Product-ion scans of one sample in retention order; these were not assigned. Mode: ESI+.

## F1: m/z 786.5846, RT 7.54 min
  peak_mz Intensity
===================
 205.0853       8.0
 233.0786      31.8
 251.0923      14.7
 261.0741      27.4
 279.0863     100.0
 280.0877       6.6
 289.1395       8.6
 297.0965      59.3
 353.1560       9.6
 361.2290       8.5
 393.1485       6.5
 417.2935       7.7
 505.2733      23.0
 547.2817       5.5
 560.3138       5.0
 561.3338       7.8
 562.3312       4.9
 565.3011       8.3
 617.3983      42.1
 618.3975       8.8
 672.4412       7.1
 674.4535      10.8
 677.4156      31.9
 678.4377       8.1
 729.5226      57.2
 730.5304      16.0
 784.5679      16.9
 786.5735      46.0

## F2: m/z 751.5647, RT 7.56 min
  peak_mz Intensity
===================
 469.3145      17.0
 748.5209       7.5
 749.5148       4.4
 751.5622     100.0

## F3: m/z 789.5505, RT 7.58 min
  peak_mz Intensity
===================
 205.0850       2.4
 233.0793       4.5
 251.0914       4.9
 252.0933       1.3
 261.0769       5.0
 279.0861      24.3
 280.0896       4.4
 297.0969      14.2
 298.0985       1.8
 353.1610       2.7
 361.2368       2.6
 505.2746       4.4
 506.2792       1.3
 548.3862       2.7
 565.2961       1.3
 617.3996       7.4
 618.4005       2.4
 677.4236       3.5
 678.4417       3.7
 679.4474       1.4
 729.5244       6.3
 730.5289       3.2
 785.5501       3.9
 786.0537       4.0
 786.5601       5.2
 787.0549       1.4
 787.5883       1.7
 789.5474     100.0

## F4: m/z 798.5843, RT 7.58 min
  peak_mz Intensity
===================
 388.1364       1.5
 444.2018       1.3
 462.2077       2.7
 463.2136       1.1
 500.2694       1.4
 556.3223       3.6
 574.3303      13.9
 575.3400       3.7
 686.4575      25.0
 687.4597      13.6
 688.4645       2.1
 795.5744       5.1
 796.5864       2.4
 798.5829     100.0

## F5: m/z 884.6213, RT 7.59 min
  peak_mz Intensity
===================
 300.1564       3.3
 302.1714       4.5
 328.1549       7.2
 329.1599       5.1
 346.1609       4.6
 356.1559       2.8
 374.1607       8.7
 375.1723       2.4
 392.1792       2.6
 600.3440       4.0
 643.4651       2.7
 712.4751       8.7
 713.4682       4.9
 772.4935       6.5
 773.5225       3.8
 824.5933      11.1
 825.6044       4.8
 880.5934       2.6
 881.1138       5.1
 884.6205     100.0

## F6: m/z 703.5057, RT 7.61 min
  peak_mz Intensity
===================
 367.1344       1.8
 461.2479       1.4
 479.2614       6.4
 480.2614       2.4
 481.2663       0.6
 591.3852      14.2
 592.3883       5.8
 593.3882       0.8
 703.5115     100.0

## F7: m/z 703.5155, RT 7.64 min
  peak_mz Intensity
===================
 349.1250       0.6
 367.1375       1.5
 461.2481       1.0
 479.2606       8.6
 480.2647       1.8
 591.3852      16.4
 592.3905       5.4
 593.3918       1.1
 703.5130     100.0

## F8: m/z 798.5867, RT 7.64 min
  peak_mz Intensity
===================
 444.1954       1.2
 462.2068       2.2
 463.2149       1.2
 500.2557       1.5
 556.3261       4.2
 557.3461       1.1
 574.3336      12.5
 575.3372       5.3
 612.3953       1.3
 630.3908       1.1
 686.4570      23.4
 687.4604       7.3
 688.4610       2.8
 795.5648       2.5
 796.5791       1.0
 798.5837     100.0

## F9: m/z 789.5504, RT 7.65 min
  peak_mz Intensity
===================
 233.0788       5.4
 251.0896       3.7
 261.0783       3.3
 279.0851      18.0
 280.0872       4.7
 297.0919       8.6
 353.1458       3.4
 436.2617       4.8
 505.2728       5.9
 548.3917      13.5
 549.3953       4.7
 566.3224       5.1
 617.4064       7.7
 618.4012       4.9
 677.4162       6.8
 678.4562      11.8
 679.4496       4.5
 703.5043       6.2
 729.5231      11.3
 730.5311       5.0
 785.5457      32.2
 786.0500      59.3
 786.5524      44.3
 787.0473      10.5
 787.5698       5.0
 789.5507     100.0

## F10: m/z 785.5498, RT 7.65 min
  peak_mz Intensity
===================
 279.0886       5.2
 548.3840       3.4
 703.5087       4.7
 729.5151       3.5
 785.5511     100.0

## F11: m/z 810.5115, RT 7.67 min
  peak_mz Intensity
===================
 479.2548       7.2
 591.3875      11.2
 592.3830       5.0
 703.5085     100.0
 704.5115      32.8
 705.5129       8.9
 807.5411       5.5

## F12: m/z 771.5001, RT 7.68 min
  peak_mz Intensity
===================
 479.2633       7.2
 591.3832      16.1
 592.3840       6.7
 703.5101     100.0
 704.5134      39.7
 705.5176      10.6

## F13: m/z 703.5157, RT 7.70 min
  peak_mz Intensity
===================
 367.1446       6.6
 461.2581       4.9
 479.2717      50.1
 480.2749      13.5
 535.3372       3.4
 591.4000     100.0
 592.4029      36.3
 593.4044       4.9

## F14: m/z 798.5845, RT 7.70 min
  peak_mz Intensity
===================
 462.2195      18.3
 556.3504      13.0
 557.3436      12.5
 574.3492      48.2
 575.3475      18.5
 686.4748     100.0
 687.4768      50.2
 795.5624      11.6

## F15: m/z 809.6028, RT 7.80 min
  peak_mz Intensity
===================
 527.3745     100.0
 805.5939      51.8
 806.5842      45.9
 807.5743      81.4

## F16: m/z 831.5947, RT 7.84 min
  peak_mz Intensity
===================
 477.2056       1.9
 495.2252       2.7
 589.3352       6.0
 590.3394       2.3
 607.3487       7.1
 608.3529       2.8
 685.4420       4.4
 701.4652       2.8
 702.4601       1.8
 719.4693      24.1
 720.4797       7.3
 721.4863       2.4
 827.5829       3.6
 828.0762       3.8
 829.6169       1.8
 831.6008     100.0

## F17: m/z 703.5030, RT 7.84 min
  peak_mz Intensity
===================
 190.1213      19.3
 276.1602      11.9
 286.1453      63.1
 304.1541      50.8
 305.1655      11.7
 322.1664      57.3
 323.1689      24.4
 350.1616      44.6
 351.1656      22.8
 367.1422      13.2
 416.2791      13.2
 434.2926      61.5
 435.2991      25.8
 461.2453      13.1
 462.2890      71.4
 463.2887      13.0
 479.2681      29.1
 546.4161      23.0
 574.4118      14.7
 591.3856     100.0
 592.4044      45.9
 701.5375      27.6

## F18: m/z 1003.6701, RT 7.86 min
  peak_mz Intensity
===================
 303.1213       6.1
 313.1042       6.5
 331.1156      11.7
 333.1362       3.5
 337.1341       4.6
 349.1336       3.3
 359.1158       8.0
 377.1254      24.8
 378.1267       5.0
 395.1395       6.6
 416.1669       3.7
 433.1915       3.8
 451.1922       3.6
 771.4988       4.9
 831.5275       5.8
 832.5177       3.2
 883.6294       5.0
 940.7003       4.1
 943.6450      13.4
 944.6603       6.9
 999.6944       4.5
1000.7090      28.7
1001.7187      15.7
1003.6752     100.0

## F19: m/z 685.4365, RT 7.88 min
  peak_mz Intensity
===================
 685.4348     100.0

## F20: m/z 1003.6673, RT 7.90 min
  peak_mz Intensity
===================
 285.1036       2.6
 295.0956       2.5
 303.1206       2.7
 313.1069       5.3
 331.1209       8.6
 333.1327       3.7
 337.1220       2.3
 341.0965       2.5
 349.1279       8.5
 359.1135      10.8
 377.1254      15.5
 378.1250       4.0
 387.1806       2.5
 395.1280       5.5
 771.5063       2.6
 831.5247       4.1
 832.5284       3.4
 883.6389       2.8
 940.6773       3.4
 943.6500      12.3
 944.6595       5.3
 945.6488       2.6
 999.7054       3.3
1000.7028      23.3
1001.7096      18.9
1003.6672     100.0

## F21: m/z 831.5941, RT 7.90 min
  peak_mz Intensity
===================
 391.2761       3.3
 477.2057       5.6
 589.3384       7.3
 590.3326       5.2
 607.3456       7.3
 701.4539       5.1
 719.4691      22.5
 720.4727       9.3
 827.5779      11.3
 831.5946     100.0

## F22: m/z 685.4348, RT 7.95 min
  peak_mz Intensity
===================
 685.4348     100.0

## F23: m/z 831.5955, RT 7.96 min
  peak_mz Intensity
===================
 391.2863       5.2
 589.3277      11.6
 590.3297       5.8
 607.3416       6.5
 608.3550       4.8
 701.4557       8.3
 719.4694      18.1
 720.4694       7.5
 827.5612       6.2
 831.5948     100.0

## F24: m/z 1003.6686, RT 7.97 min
  peak_mz Intensity
===================
 303.1191       4.7
 313.1084      10.4
 314.1140       3.4
 331.1151       8.0
 332.1276       3.4
 341.0971       3.6
 349.1271       4.7
 359.1092      10.4
 377.1254      28.7
 378.1251       6.0
 395.1349       7.0
 451.2004       5.0
 771.4973       3.9
 828.5457       4.5
 831.5292       8.0
 832.5245       5.7
 940.6780       3.3
 943.6440      12.0
 999.7061       5.9
1000.7023      24.5
1001.7290      20.4
1003.6662     100.0

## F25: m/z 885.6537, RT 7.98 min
  peak_mz Intensity
===================
 560.3253       5.2
 643.4661      13.0
 644.4570       4.4
 773.5309       9.3
 774.5350       5.1
 881.6771       4.5
 883.5720       5.4
 885.6531     100.0

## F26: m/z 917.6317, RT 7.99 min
  peak_mz Intensity
===================
 261.1109       2.8
 305.1057       6.2
 333.0932       3.8
 351.1044       4.8
 633.3472       3.1
 634.3549       2.9
 745.4877      10.3
 746.4850       4.5
 801.5370       2.9
 802.5450       5.5
 803.5407       4.2
 805.5072       7.2
 806.5074       4.0
 853.5944       2.3
 857.6115       9.9
 858.6083       4.6
 859.6181       3.1
 913.6606       5.3
 914.6628      28.8
 915.1210       3.9
 915.6710      24.8
 917.6311     100.0

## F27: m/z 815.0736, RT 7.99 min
  peak_mz Intensity
===================
 593.3260       4.0
 705.4622       3.9
 812.5630       3.8
 815.0709     100.0

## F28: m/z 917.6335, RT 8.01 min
  peak_mz Intensity
===================
 259.0971       1.6
 261.1137       3.4
 287.0873       1.7
 289.1042       2.1
 291.0924       1.8
 305.1084       5.6
 307.1189       1.9
 323.1180       1.7
 333.1031       2.9
 351.1150       5.0
 633.3726       4.0
 745.4930       8.4
 746.4983       4.1
 747.5116       2.7
 802.5516       5.9
 803.5571       4.4
 805.5125       6.8
 806.5228       3.7
 807.5181       1.7
 857.6217      11.4
 858.6187       6.0
 859.6296       2.4
 913.6597       2.6
 914.6782      24.8
 915.6777      21.1
 917.6439     100.0

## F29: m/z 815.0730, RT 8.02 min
  peak_mz Intensity
===================
 593.3315       4.8
 705.4577       9.5
 812.5499       5.1
 813.5514       5.1
 815.0801     100.0

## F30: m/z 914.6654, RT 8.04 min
  peak_mz Intensity
===================
 261.1190       4.6
 287.0948       9.1
 289.1129       5.2
 305.1059      20.1
 333.1053       8.7
 351.1101      14.3
 633.3728       4.8
 690.4235       4.0
 745.4929      20.4
 746.4854       5.5
 801.5544       6.6
 802.5491      15.2
 803.5551       8.3
 805.5209      14.4
 806.5096       5.4
 857.6196      24.8
 858.6234      10.0
 911.6628       4.6
 912.6610      18.9
 914.6730     100.0

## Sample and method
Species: Pseudomonas fluorescens
MS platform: micrOTOF-Q II
Material: bacterial culture extract
Method: micrOTOF-Q II
Data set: 370 UK Pseudomonas
MassIVE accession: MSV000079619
